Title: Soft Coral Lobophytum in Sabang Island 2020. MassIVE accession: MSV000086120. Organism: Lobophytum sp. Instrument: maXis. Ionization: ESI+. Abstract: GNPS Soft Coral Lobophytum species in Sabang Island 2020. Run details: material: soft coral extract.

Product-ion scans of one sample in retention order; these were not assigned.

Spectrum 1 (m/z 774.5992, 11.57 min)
{"mz": [104.0766, 120.9376, 132.0745, 163.9851, 184.0508, 196.0737, 197.0775, 307.2863, 456.4015, 463.2152, 490.3494, 518.3772, 633.5246, 731.4996, 732.5015, 771.6188, 772.5754, 774.6022],
 "h": [25, 5, 12, 18, 6, 34, 5, 6, 7, 6, 9, 10, 11, 33, 13, 12, 74, 100]}

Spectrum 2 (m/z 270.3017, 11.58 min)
{"mz": [83.0518, 114.0967, 157.0781, 158.1673, 184.1832, 185.1876, 186.2008, 187.2038, 226.2351, 268.2559, 270.3004],
 "h": [2, 2, 2, 2, 2, 2, 35, 5, 12, 3, 100]}

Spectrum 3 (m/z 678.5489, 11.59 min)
{"mz": [84.9944, 109.0728, 293.1550, 329.1482, 358.3026, 359.3010, 383.3559, 422.2994, 423.3057, 541.4581, 614.5468, 615.5505, 617.4765, 675.5167, 675.5680, 676.5531, 676.6227, 678.5508],
 "h": [9, 3, 3, 2, 18, 7, 3, 54, 10, 4, 31, 14, 4, 6, 4, 9, 3, 100]}

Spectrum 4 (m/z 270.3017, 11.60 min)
{"mz": [83.0516, 85.0686, 102.0945, 105.0386, 114.0989, 184.1835, 186.2002, 187.2059, 226.2337, 227.2429, 230.1245, 270.3016],
 "h": [2, 4, 2, 2, 3, 5, 45, 2, 18, 3, 3, 100]}

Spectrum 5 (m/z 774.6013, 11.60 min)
{"mz": [104.0757, 132.0745, 163.9850, 184.0507, 196.0746, 307.2870, 463.2197, 464.2196, 490.3551, 518.3782, 611.5359, 633.5238, 634.5298, 731.4994, 732.5063, 771.6083, 772.5789, 774.5985],
 "h": [16, 12, 20, 6, 19, 5, 6, 4, 6, 7, 4, 10, 5, 26, 17, 12, 58, 100]}

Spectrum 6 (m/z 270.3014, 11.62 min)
{"mz": [72.0454, 83.0512, 184.1864, 185.1859, 186.2008, 187.0783, 187.2050, 226.2367, 227.2395, 230.1205, 254.2334, 270.3021],
 "h": [2, 3, 6, 3, 33, 2, 4, 14, 3, 3, 6, 100]}

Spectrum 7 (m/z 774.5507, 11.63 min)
{"mz": [104.0766, 120.9378, 132.0748, 145.9737, 163.9858, 184.0539, 196.0732, 208.0741, 307.2981, 456.3988, 463.2190, 464.2171, 490.3459, 633.5217, 731.5021, 732.5013, 771.6078, 772.5759],
 "h": [41, 21, 20, 8, 30, 10, 23, 9, 6, 12, 11, 7, 6, 21, 47, 20, 26, 100]}

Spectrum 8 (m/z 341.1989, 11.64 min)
{"mz": [109.0324, 123.0159, 137.0337, 159.0950, 161.0882, 175.0891, 177.0665, 185.0607, 227.0763, 297.3232, 339.1844, 339.3395, 341.1984],
 "h": [6, 10, 7, 7, 6, 6, 6, 6, 6, 9, 23, 6, 100]}

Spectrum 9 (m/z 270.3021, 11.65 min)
{"mz": [69.0319, 102.0963, 181.0635, 184.1848, 186.2006, 187.2029, 204.0397, 226.2350, 227.2367, 268.2510, 270.3024],
 "h": [2, 4, 2, 4, 31, 2, 2, 16, 2, 4, 100]}

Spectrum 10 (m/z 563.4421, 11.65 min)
{"mz": [149.1098, 163.0494, 267.2561, 268.2609, 276.2201, 279.1386, 282.2694, 293.1619, 307.1938, 308.2824, 560.3889, 560.5208, 561.3585, 561.4003, 561.4403, 561.4818, 561.5262, 563.4416],
 "h": [7, 9, 7, 6, 10, 7, 10, 7, 8, 7, 8, 46, 15, 17, 12, 16, 23, 100]}

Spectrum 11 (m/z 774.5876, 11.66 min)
{"mz": [104.0760, 120.9373, 132.0748, 163.9853, 184.0526, 196.0745, 208.0755, 307.2886, 429.3658, 463.2198, 633.5178, 731.5013, 732.5006, 733.5013, 771.6094, 772.5764, 772.6436, 774.5922],
 "h": [26, 9, 17, 17, 4, 6, 5, 8, 5, 5, 9, 28, 13, 7, 16, 79, 37, 100]}

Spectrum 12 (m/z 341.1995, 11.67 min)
{"mz": [163.0900, 181.0618, 253.1265, 281.0850, 339.1821, 341.2009],
 "h": [5, 11, 6, 5, 28, 100]}

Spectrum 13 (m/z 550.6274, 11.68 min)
{"mz": [123.0159, 135.0514, 137.0291, 179.0476, 209.0579, 251.1078, 296.3208, 298.3376, 307.1311, 309.1153, 309.1576, 355.0587, 377.1458, 547.3297, 548.2235, 548.3311, 548.5282, 550.6270],
 "h": [1, 1, 1, 1, 1, 1, 5, 2, 1, 1, 1, 1, 1, 1, 1, 1, 2, 100]}

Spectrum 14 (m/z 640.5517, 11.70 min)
{"mz": [84.9945, 85.9986, 97.0695, 111.0514, 111.0869, 123.0887, 177.1414, 178.1485, 193.1380, 195.1535, 267.2580, 295.1784, 296.1824, 297.1943, 298.2003, 311.2856, 638.5386, 640.5515],
 "h": [19, 2, 3, 2, 2, 3, 9, 2, 2, 7, 2, 8, 2, 20, 3, 2, 32, 100]}

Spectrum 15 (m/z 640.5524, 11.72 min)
{"mz": [84.9946, 95.0539, 99.0134, 109.0706, 112.0472, 144.0765, 177.1426, 195.1543, 283.2519, 285.2672, 295.1375, 295.1788, 297.1932, 298.1974, 356.2763, 638.5355, 638.6002, 640.5504],
 "h": [16, 2, 2, 3, 2, 6, 5, 5, 2, 5, 2, 7, 22, 5, 2, 30, 2, 100]}

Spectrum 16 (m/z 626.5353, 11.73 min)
{"mz": [84.9947, 99.0123, 191.1597, 237.0926, 239.1080, 251.1073, 257.2355, 311.2084, 323.1372, 356.3478, 370.2849, 541.0067, 623.0330, 623.3911, 624.0269, 624.2877, 624.5213, 626.5342],
 "h": [12, 14, 3, 4, 3, 2, 2, 9, 3, 2, 3, 2, 5, 3, 3, 2, 8, 100]}

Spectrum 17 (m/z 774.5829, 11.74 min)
{"mz": [104.0757, 120.9367, 132.0742, 163.9851, 208.0759, 307.2891, 429.3641, 456.4014, 463.2214, 633.5247, 634.5302, 731.5007, 732.5010, 733.5872, 771.6108, 772.5763, 772.6422, 774.5861],
 "h": [30, 4, 12, 20, 8, 4, 7, 8, 6, 14, 5, 25, 14, 5, 17, 79, 29, 100]}

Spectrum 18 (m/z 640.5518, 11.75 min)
{"mz": [84.9940, 95.0526, 97.0693, 99.0137, 109.0719, 123.0157, 144.0753, 151.1220, 177.1412, 193.1371, 195.1553, 267.2520, 285.2673, 295.1802, 297.1942, 637.5886, 638.5368, 640.5515],
 "h": [16, 2, 2, 3, 3, 2, 5, 3, 4, 2, 5, 3, 4, 6, 17, 2, 30, 100]}

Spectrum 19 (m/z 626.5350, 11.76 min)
{"mz": [84.9950, 99.0123, 123.0154, 144.0773, 209.1701, 239.2235, 311.2114, 312.2111, 321.3173, 323.1373, 370.2816, 541.0001, 623.0294, 623.3846, 624.3304, 624.5164, 624.5787, 626.5362],
 "h": [10, 19, 2, 4, 3, 4, 10, 2, 2, 2, 3, 2, 7, 2, 2, 8, 3, 100]}

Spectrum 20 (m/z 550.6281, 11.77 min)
{"mz": [121.0369, 139.0444, 181.0655, 221.0653, 237.0923, 264.2497, 265.0908, 296.3195, 297.3270, 298.3318, 305.1754, 337.1264, 534.6024, 547.3829, 547.5187, 548.3203, 548.5222, 550.6260],
 "h": [1, 1, 1, 1, 2, 1, 1, 6, 1, 3, 1, 1, 1, 1, 1, 1, 1, 100]}

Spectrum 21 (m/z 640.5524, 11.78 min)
{"mz": [83.0499, 84.9941, 95.0529, 97.0687, 99.0136, 144.0779, 177.1426, 193.1376, 195.1552, 267.2559, 285.2659, 295.1798, 297.1942, 298.1982, 356.2756, 638.5383, 638.6268, 640.5503],
 "h": [2, 16, 3, 2, 3, 4, 5, 4, 10, 5, 4, 5, 27, 6, 2, 32, 2, 100]}

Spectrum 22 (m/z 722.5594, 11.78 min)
{"mz": [104.0761, 105.0791, 132.0753, 133.0798, 178.0839, 347.1721, 466.3152, 472.3546, 490.3779, 522.5201, 602.5673, 685.4338, 686.4359, 719.5380, 719.6105, 720.5402, 720.5872, 722.5577],
 "h": [21, 2, 8, 1, 3, 1, 1, 2, 1, 1, 1, 8, 2, 2, 2, 2, 2, 100]}

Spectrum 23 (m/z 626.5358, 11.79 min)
{"mz": [84.9949, 95.0518, 99.0123, 121.0739, 144.0775, 197.0566, 209.1714, 239.2207, 257.2313, 311.1338, 311.2094, 312.2145, 356.3462, 623.0267, 623.5148, 624.0404, 624.5084, 626.5348],
 "h": [15, 2, 16, 3, 4, 2, 3, 4, 4, 2, 13, 4, 2, 5, 3, 3, 6, 100]}

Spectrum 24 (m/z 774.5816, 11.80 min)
{"mz": [104.0758, 120.9373, 132.0755, 163.9856, 184.0540, 307.2870, 456.4046, 463.2170, 464.2207, 633.5243, 709.5638, 710.5617, 731.5014, 732.5051, 771.5992, 772.5771, 773.0714, 774.5882],
 "h": [26, 6, 15, 15, 5, 6, 6, 5, 4, 12, 22, 6, 24, 11, 11, 74, 4, 100]}

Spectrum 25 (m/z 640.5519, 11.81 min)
{"mz": [84.9943, 95.0549, 123.0133, 135.0903, 144.0784, 177.1421, 193.1385, 195.1547, 267.2530, 283.2503, 285.2645, 295.1784, 297.1939, 298.1992, 325.2323, 637.5335, 638.5355, 640.5516],
 "h": [25, 3, 2, 3, 6, 2, 4, 5, 5, 2, 5, 7, 21, 3, 3, 2, 31, 100]}

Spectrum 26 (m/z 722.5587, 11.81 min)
{"mz": [86.0613, 104.0762, 132.0756, 178.0844, 209.0557, 238.0958, 321.1566, 463.2999, 466.3087, 472.3533, 665.4788, 685.4348, 686.4359, 719.3835, 719.5549, 720.5391, 720.5956, 722.5601],
 "h": [1, 23, 8, 2, 1, 1, 1, 1, 2, 1, 1, 6, 2, 1, 3, 2, 3, 100]}

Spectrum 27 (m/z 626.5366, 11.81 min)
{"mz": [84.9948, 99.0118, 100.0180, 109.0707, 135.0927, 144.0791, 181.0641, 239.2192, 311.2119, 312.2095, 370.2906, 567.4624, 623.0256, 624.0372, 624.3728, 624.5201, 624.6293, 626.5359],
 "h": [9, 12, 2, 2, 2, 2, 2, 3, 15, 2, 3, 2, 3, 2, 3, 7, 2, 100]}

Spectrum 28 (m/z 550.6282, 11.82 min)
{"mz": [181.0620, 193.0664, 224.0865, 235.1145, 237.0916, 251.1124, 291.1433, 295.1428, 296.3156, 297.3243, 298.3367, 307.1351, 423.1933, 547.3325, 547.3738, 547.4867, 548.5313, 550.6271],
 "h": [1, 1, 1, 1, 1, 1, 1, 1, 3, 2, 2, 1, 1, 1, 1, 1, 1, 100]}

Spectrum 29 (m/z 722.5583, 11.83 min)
{"mz": [86.0615, 104.0755, 105.0794, 132.0744, 178.0846, 293.1251, 463.3452, 472.3701, 601.5542, 685.4398, 686.4303, 718.6064, 719.4727, 719.5643, 720.4969, 720.5817, 720.6297, 722.5595],
 "h": [1, 28, 2, 12, 2, 2, 1, 1, 1, 7, 1, 1, 1, 2, 1, 1, 1, 100]}

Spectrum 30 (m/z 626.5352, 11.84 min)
{"mz": [84.9952, 99.0125, 193.0623, 197.0627, 209.1716, 239.2229, 257.2349, 259.1162, 283.1755, 311.2070, 312.2120, 370.2840, 623.0346, 623.4987, 624.0327, 624.3896, 624.5241, 626.5355],
 "h": [9, 16, 2, 2, 3, 3, 3, 2, 2, 8, 5, 5, 10, 3, 2, 2, 6, 100]}

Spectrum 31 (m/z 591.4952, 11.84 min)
{"mz": [101.0394, 209.0591, 235.0824, 245.1021, 249.0976, 255.1034, 259.1157, 305.1216, 320.2323, 335.2451, 336.2509, 363.2758, 533.2966, 588.5484, 589.3709, 589.4211, 589.5492, 591.4923],
 "h": [2, 3, 2, 3, 3, 2, 3, 3, 3, 57, 15, 7, 2, 15, 4, 7, 6, 100]}

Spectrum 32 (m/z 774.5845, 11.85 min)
{"mz": [104.0758, 105.0797, 132.0768, 163.9848, 307.2881, 363.2064, 463.2151, 611.5381, 633.5183, 709.5585, 710.5601, 717.5296, 731.4993, 732.5024, 771.6090, 772.5762, 773.0685, 774.5886],
 "h": [29, 6, 10, 16, 10, 6, 7, 4, 7, 14, 5, 5, 30, 12, 19, 98, 7, 100]}

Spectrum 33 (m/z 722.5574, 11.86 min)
{"mz": [104.0758, 105.0803, 132.0748, 178.0847, 184.0535, 319.1772, 337.1172, 351.1660, 472.3551, 601.5515, 678.5689, 685.4366, 686.4449, 719.5555, 720.4774, 720.5657, 720.6450, 722.5578],
 "h": [27, 1, 10, 2, 1, 1, 1, 1, 1, 1, 1, 9, 2, 2, 1, 2, 2, 100]}

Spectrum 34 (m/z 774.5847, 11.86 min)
{"mz": [104.0758, 120.9378, 132.0748, 163.9852, 178.0876, 456.3996, 463.2160, 633.5206, 634.5228, 709.5688, 717.5303, 731.5010, 732.5021, 733.5048, 771.6121, 772.5748, 773.0637, 774.5897],
 "h": [33, 5, 10, 14, 3, 4, 7, 9, 3, 3, 4, 23, 13, 6, 14, 78, 4, 100]}

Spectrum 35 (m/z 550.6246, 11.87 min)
{"mz": [123.0131, 193.0645, 223.0406, 279.1071, 296.3190, 298.3357, 307.1344, 325.1538, 335.1757, 491.2912, 493.2805, 534.6018, 547.3498, 547.3888, 547.4631, 547.5097, 548.5247, 550.6268],
 "h": [1, 1, 1, 1, 4, 2, 1, 1, 1, 1, 1, 1, 1, 1, 1, 1, 1, 100]}

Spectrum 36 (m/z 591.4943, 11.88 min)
{"mz": [195.0750, 197.0579, 267.2491, 271.0993, 293.1209, 310.2916, 335.2462, 336.2487, 337.2488, 389.2715, 529.3443, 588.4464, 588.5514, 589.3931, 589.4338, 589.4841, 589.5572, 591.4935],
 "h": [4, 4, 3, 3, 4, 5, 57, 17, 3, 3, 3, 3, 18, 9, 6, 4, 4, 100]}

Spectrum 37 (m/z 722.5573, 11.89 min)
{"mz": [86.0619, 104.0756, 132.0748, 133.0758, 168.0369, 178.0859, 225.1887, 277.1232, 319.1788, 393.1794, 437.2006, 466.3085, 490.3698, 685.4338, 686.4427, 719.5652, 720.5728, 722.5571],
 "h": [2, 31, 13, 2, 1, 2, 1, 1, 1, 1, 1, 1, 1, 8, 4, 3, 3, 100]}

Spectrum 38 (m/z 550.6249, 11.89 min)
{"mz": [123.0134, 165.0272, 205.0660, 209.0570, 251.1102, 255.1048, 275.1475, 278.1213, 279.1071, 296.3186, 297.3223, 298.3344, 299.3342, 534.5947, 547.3917, 547.5078, 548.6140, 550.6261],
 "h": [1, 1, 1, 1, 1, 1, 1, 1, 1, 3, 1, 3, 1, 1, 1, 1, 1, 100]}

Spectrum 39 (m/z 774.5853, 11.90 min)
{"mz": [104.0760, 120.9371, 132.0745, 163.9854, 178.0857, 184.0540, 307.2849, 456.4055, 463.2206, 611.5427, 633.5195, 634.5298, 731.5028, 732.5028, 771.6235, 772.5754, 773.0746, 774.5892],
 "h": [25, 6, 12, 19, 4, 4, 5, 6, 5, 6, 6, 5, 18, 15, 15, 85, 5, 100]}

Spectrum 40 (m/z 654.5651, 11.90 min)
{"mz": [84.9949, 109.0716, 144.0763, 191.0481, 195.0825, 219.1929, 237.0922, 237.2064, 239.2192, 293.1236, 309.1169, 309.1909, 339.2437, 651.5409, 652.3733, 652.4525, 652.5510, 654.5659],
 "h": [25, 5, 8, 4, 4, 5, 4, 4, 5, 4, 4, 4, 14, 12, 4, 3, 89, 100]}

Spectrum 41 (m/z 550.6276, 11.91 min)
{"mz": [181.0630, 195.0814, 221.0634, 251.1122, 265.0915, 267.1103, 277.1285, 296.3188, 298.3341, 299.3403, 305.1568, 319.1830, 349.1389, 361.2247, 491.3351, 534.5873, 547.3493, 550.6278],
 "h": [1, 1, 1, 1, 1, 1, 1, 4, 3, 1, 1, 1, 1, 1, 1, 2, 1, 100]}

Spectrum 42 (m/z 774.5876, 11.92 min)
{"mz": [104.0759, 120.9389, 132.0743, 133.0759, 163.9855, 178.0858, 184.0528, 307.2871, 463.2205, 633.5300, 634.5229, 731.5012, 732.5038, 733.5053, 771.6201, 772.5752, 773.0726, 774.5891],
 "h": [24, 6, 7, 3, 11, 4, 7, 8, 8, 9, 4, 23, 16, 5, 18, 75, 7, 100]}

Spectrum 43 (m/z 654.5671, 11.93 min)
{"mz": [84.9946, 109.0718, 137.1067, 144.0762, 163.1230, 165.1441, 207.1527, 237.0934, 237.2048, 257.2370, 309.1974, 339.2414, 340.2422, 398.3240, 591.5046, 651.5335, 652.5504, 654.5683],
 "h": [21, 4, 4, 8, 5, 4, 7, 4, 4, 5, 4, 11, 5, 4, 4, 15, 78, 100]}

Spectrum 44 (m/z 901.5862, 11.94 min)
{"mz": [531.2357, 559.2291, 560.2427, 563.2621, 564.2679, 591.2574, 592.2620, 593.2722, 607.2557, 608.2593, 622.2788, 623.2860, 624.2886, 625.2665, 869.5703, 870.5695, 899.6910, 901.5892],
 "h": [8, 8, 9, 36, 12, 81, 39, 6, 16, 8, 31, 100, 35, 10, 12, 10, 12, 96]}

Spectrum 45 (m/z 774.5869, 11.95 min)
{"mz": [104.0761, 120.9375, 123.0128, 132.0758, 163.9858, 178.0856, 184.0523, 307.2848, 456.3997, 463.2134, 633.5256, 634.5202, 731.5041, 732.5091, 771.6184, 772.5764, 773.0658, 774.5911],
 "h": [28, 6, 4, 11, 18, 3, 6, 6, 3, 4, 13, 5, 20, 14, 20, 85, 5, 100]}

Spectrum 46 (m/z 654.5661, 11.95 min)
{"mz": [84.9951, 99.0118, 109.0686, 144.0764, 219.1920, 237.0925, 239.2183, 257.2344, 295.1405, 323.1315, 339.2426, 381.1779, 591.4905, 651.3579, 651.4332, 651.5463, 652.5518, 654.5637],
 "h": [25, 4, 3, 9, 5, 6, 4, 3, 5, 5, 19, 4, 8, 4, 5, 19, 94, 100]}

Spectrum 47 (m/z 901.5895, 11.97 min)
{"mz": [531.2347, 559.2310, 561.2465, 563.2617, 564.2656, 591.2595, 592.2622, 593.2673, 605.2732, 607.2601, 622.2800, 623.2854, 624.2872, 625.2926, 869.5593, 870.5681, 899.6866, 901.5867],
 "h": [10, 6, 5, 29, 9, 82, 35, 9, 4, 7, 28, 82, 39, 9, 14, 5, 4, 100]}

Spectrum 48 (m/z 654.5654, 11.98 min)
{"mz": [81.0353, 84.9940, 95.0552, 109.0714, 144.0764, 207.1573, 237.2059, 239.2211, 293.1619, 325.1552, 337.1497, 339.2427, 398.3099, 591.5016, 651.4188, 651.5423, 652.5519, 654.5643],
 "h": [6, 27, 6, 5, 8, 8, 4, 8, 7, 4, 4, 24, 5, 8, 5, 21, 92, 100]}

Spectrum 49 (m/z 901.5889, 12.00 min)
{"mz": [531.2394, 532.2453, 559.2305, 560.2454, 563.2649, 564.2672, 591.2615, 592.2645, 593.2693, 607.2575, 622.2792, 623.2869, 624.2903, 625.2886, 869.5616, 870.5677, 899.6906, 901.5866],
 "h": [9, 4, 11, 4, 30, 15, 100, 39, 7, 4, 22, 91, 31, 8, 17, 11, 6, 97]}

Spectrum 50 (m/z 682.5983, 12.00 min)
{"mz": [84.9938, 239.2187, 265.2440, 269.1633, 311.1301, 339.2436, 340.2528, 367.2753, 368.2790, 381.1812, 426.3549, 617.5099, 618.5109, 679.4636, 679.5544, 680.4606, 680.5798, 682.5989],
 "h": [7, 4, 3, 3, 3, 7, 3, 6, 4, 4, 3, 14, 4, 5, 10, 6, 17, 100]}

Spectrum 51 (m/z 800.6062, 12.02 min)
{"mz": [72.9923, 86.0626, 104.0762, 105.0783, 132.0741, 178.0854, 184.0518, 355.1775, 371.2487, 421.2443, 472.3661, 545.3577, 796.5318, 797.5297, 797.6443, 798.5875, 798.6520, 800.6074],
 "h": [1, 1, 25, 1, 9, 1, 6, 2, 1, 1, 1, 1, 1, 6, 3, 4, 4, 100]}

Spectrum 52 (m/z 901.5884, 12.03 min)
{"mz": [531.2374, 532.2442, 559.2365, 560.2350, 563.2661, 564.2687, 591.2612, 592.2637, 593.2718, 607.2518, 622.2782, 623.2868, 624.2904, 625.2954, 869.5626, 870.5636, 899.6931, 901.5885],
 "h": [11, 5, 9, 7, 33, 14, 93, 35, 4, 5, 29, 90, 35, 8, 16, 10, 4, 100]}

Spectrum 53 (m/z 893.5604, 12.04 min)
{"mz": [539.2397, 540.2434, 541.2473, 555.2427, 570.2653, 583.2321, 615.2579, 616.2599, 617.2609, 763.5157, 764.5204, 765.5268, 893.5577],
 "h": [100, 30, 3, 2, 3, 5, 31, 14, 3, 6, 2, 3, 51]}

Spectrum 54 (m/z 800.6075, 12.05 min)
{"mz": [104.0760, 105.0785, 132.0755, 133.0757, 167.9566, 178.0843, 184.0530, 234.0912, 355.1749, 544.3621, 738.5024, 796.5272, 797.5307, 797.6393, 798.5452, 798.5923, 798.6547, 800.6077],
 "h": [21, 1, 9, 1, 1, 1, 4, 1, 1, 1, 2, 1, 7, 2, 3, 4, 5, 100]}

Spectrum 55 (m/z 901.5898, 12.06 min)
{"mz": [531.2382, 563.2675, 564.2679, 591.2599, 592.2628, 593.2650, 607.2568, 608.2704, 622.2775, 623.2866, 624.2910, 625.2976, 627.2394, 869.5621, 870.5614, 898.6987, 899.6898, 901.5902],
 "h": [5, 23, 9, 47, 17, 4, 4, 3, 25, 76, 21, 6, 3, 8, 5, 4, 6, 100]}

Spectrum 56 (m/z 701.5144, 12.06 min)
{"mz": [149.1093, 293.1236, 294.1275, 295.1314, 317.1601, 698.5837, 699.5383, 701.5128],
 "h": [2, 100, 13, 3, 4, 3, 6, 81]}

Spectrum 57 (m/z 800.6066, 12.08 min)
{"mz": [86.0614, 104.0756, 132.0745, 167.9567, 178.0855, 184.0520, 185.0550, 371.2513, 389.2571, 472.3535, 738.5016, 796.5260, 797.5299, 797.6389, 798.5319, 798.6143, 798.6556, 800.6070],
 "h": [1, 20, 8, 2, 2, 7, 1, 1, 1, 1, 2, 3, 13, 3, 5, 5, 5, 100]}

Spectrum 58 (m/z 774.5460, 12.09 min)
{"mz": [104.0764, 120.9377, 132.0753, 145.9730, 163.9855, 184.0505, 307.2860, 414.2667, 463.2180, 611.5387, 633.5227, 634.5284, 731.4995, 732.5042, 733.5050, 771.6118, 772.5790, 774.5486],
 "h": [32, 26, 10, 8, 70, 10, 17, 6, 22, 15, 36, 18, 89, 51, 13, 25, 92, 100]}

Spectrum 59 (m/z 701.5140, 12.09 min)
{"mz": [147.0935, 293.1239, 294.1270, 295.1308, 317.1612, 318.1650, 359.2867, 698.5728, 698.6020, 699.5356, 701.5144],
 "h": [2, 94, 16, 3, 9, 2, 2, 2, 2, 9, 100]}

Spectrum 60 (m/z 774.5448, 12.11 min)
{"mz": [104.0762, 120.9376, 132.0748, 145.9733, 163.9851, 184.0527, 307.2888, 445.2634, 463.2169, 611.5373, 633.5209, 634.5242, 731.5008, 732.5052, 733.5062, 771.6124, 772.5759, 774.5499],
 "h": [24, 28, 12, 10, 61, 11, 22, 7, 22, 14, 38, 19, 100, 44, 15, 16, 61, 92]}

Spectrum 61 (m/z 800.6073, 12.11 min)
{"mz": [104.0763, 124.9095, 132.0752, 167.9561, 178.0879, 184.0529, 185.9697, 234.0935, 421.2571, 544.3624, 738.5042, 796.5225, 797.5298, 797.6363, 798.5367, 798.5887, 798.6555, 800.6075],
 "h": [16, 1, 8, 3, 2, 11, 1, 1, 1, 1, 1, 3, 23, 5, 6, 6, 8, 100]}

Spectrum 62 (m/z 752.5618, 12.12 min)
{"mz": [95.0529, 119.0574, 121.0732, 133.0742, 171.0951, 203.1606, 269.2131, 294.3040, 307.2883, 308.2916, 361.2649, 362.2677, 363.2716, 392.2852, 393.2893, 611.5391, 749.5824, 752.5703],
 "h": [6, 4, 7, 5, 4, 14, 4, 10, 15, 5, 100, 29, 4, 32, 5, 11, 5, 4]}

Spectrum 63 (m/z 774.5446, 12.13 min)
{"mz": [104.0757, 120.9375, 132.0751, 145.9724, 163.9851, 184.0525, 307.2878, 456.3994, 463.2172, 611.5399, 633.5204, 634.5264, 731.5001, 732.5034, 733.5070, 771.6094, 772.5764, 774.5443],
 "h": [16, 30, 7, 10, 75, 11, 21, 7, 24, 11, 38, 19, 99, 58, 12, 11, 49, 100]}

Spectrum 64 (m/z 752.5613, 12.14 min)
{"mz": [95.0526, 119.0560, 121.0721, 133.0743, 135.0897, 203.1597, 269.2135, 294.3043, 307.2886, 308.2903, 330.2697, 361.2648, 362.2688, 363.2705, 392.2845, 393.2873, 611.5408, 612.5428],
 "h": [4, 5, 4, 5, 4, 11, 6, 9, 12, 4, 4, 100, 24, 4, 27, 7, 8, 4]}

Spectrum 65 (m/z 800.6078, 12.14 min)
{"mz": [104.0759, 132.0749, 167.9558, 178.0840, 184.0524, 185.0551, 185.9697, 361.2657, 472.3580, 544.3660, 754.4855, 796.5303, 797.5297, 797.6439, 798.5347, 798.5994, 798.6583, 800.6065],
 "h": [16, 8, 3, 1, 22, 3, 1, 3, 1, 1, 1, 4, 27, 5, 9, 5, 9, 100]}

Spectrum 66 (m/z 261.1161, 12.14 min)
{"mz": [159.0642, 161.0726, 164.0557, 189.0657, 258.2029, 261.1156],
 "h": [2, 2, 2, 3, 2, 100]}

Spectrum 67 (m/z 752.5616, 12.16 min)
{"mz": [95.0531, 109.0712, 119.0567, 121.0726, 133.0739, 135.0897, 147.0919, 203.1596, 269.2132, 294.3044, 307.2882, 330.2671, 361.2649, 362.2685, 392.2851, 393.2890, 611.5403, 689.4985],
 "h": [4, 4, 5, 5, 5, 4, 4, 12, 5, 11, 13, 4, 100, 24, 29, 6, 8, 4]}

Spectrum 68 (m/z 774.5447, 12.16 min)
{"mz": [104.0759, 120.9375, 132.0748, 145.9727, 163.9849, 184.0523, 307.2867, 456.3992, 463.2181, 611.5394, 633.5213, 634.5260, 731.5001, 732.5061, 733.5087, 771.6099, 772.5751, 774.5454],
 "h": [16, 28, 8, 11, 52, 32, 17, 8, 23, 10, 36, 18, 100, 48, 13, 7, 59, 97]}

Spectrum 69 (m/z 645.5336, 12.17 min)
{"mz": [121.0724, 135.0896, 256.2489, 262.2370, 264.2545, 265.2574, 280.2504, 281.2529, 500.4806, 502.4949, 503.4984, 504.5023, 518.4911, 520.5055, 521.5092, 522.5135, 627.5227, 642.5566],
 "h": [3, 3, 3, 5, 70, 14, 28, 5, 7, 86, 34, 6, 7, 100, 34, 7, 4, 5]}

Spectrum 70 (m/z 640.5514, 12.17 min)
{"mz": [84.9942, 95.0534, 144.0759, 177.1420, 195.1540, 262.2387, 264.2534, 280.2501, 295.1774, 297.1935, 298.1980, 500.4819, 502.4955, 518.4894, 519.4908, 520.5051, 638.5349, 640.5509],
 "h": [18, 4, 5, 5, 6, 7, 25, 12, 12, 21, 5, 10, 38, 9, 4, 36, 36, 100]}

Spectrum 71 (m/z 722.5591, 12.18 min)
{"mz": [104.0758, 105.0799, 132.0747, 178.0849, 184.0528, 466.3130, 467.3164, 472.3604, 685.4409, 719.5588, 720.5847, 722.5583],
 "h": [17, 1, 8, 2, 5, 1, 1, 1, 1, 1, 1, 100]}

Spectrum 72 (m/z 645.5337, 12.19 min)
{"mz": [121.0724, 126.0033, 256.2495, 262.2383, 264.2542, 265.2571, 280.2502, 281.2546, 500.4793, 501.4814, 502.4948, 503.4981, 504.5033, 518.4908, 520.5062, 521.5093, 522.5123, 627.5220],
 "h": [4, 4, 4, 6, 86, 17, 33, 7, 9, 3, 100, 41, 7, 8, 98, 37, 8, 5]}

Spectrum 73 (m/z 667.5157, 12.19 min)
{"mz": [129.9752, 147.9884, 148.9932, 166.0017, 226.9329, 502.4934, 540.4724, 541.4794, 542.4885, 543.4919, 544.4948, 558.4815, 559.4880, 560.5001, 561.5028, 562.5044, 665.4973, 667.5158],
 "h": [19, 96, 3, 3, 4, 3, 8, 3, 69, 27, 4, 10, 3, 81, 33, 8, 8, 100]}

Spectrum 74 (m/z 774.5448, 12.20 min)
{"mz": [104.0763, 120.9375, 132.0755, 158.9417, 163.9852, 184.0523, 226.9341, 307.2885, 362.9161, 463.2195, 611.5381, 633.5228, 634.5237, 731.5010, 732.5026, 733.5148, 772.5740, 774.5483],
 "h": [25, 31, 16, 14, 74, 79, 50, 19, 11, 28, 12, 41, 23, 100, 44, 11, 72, 96]}
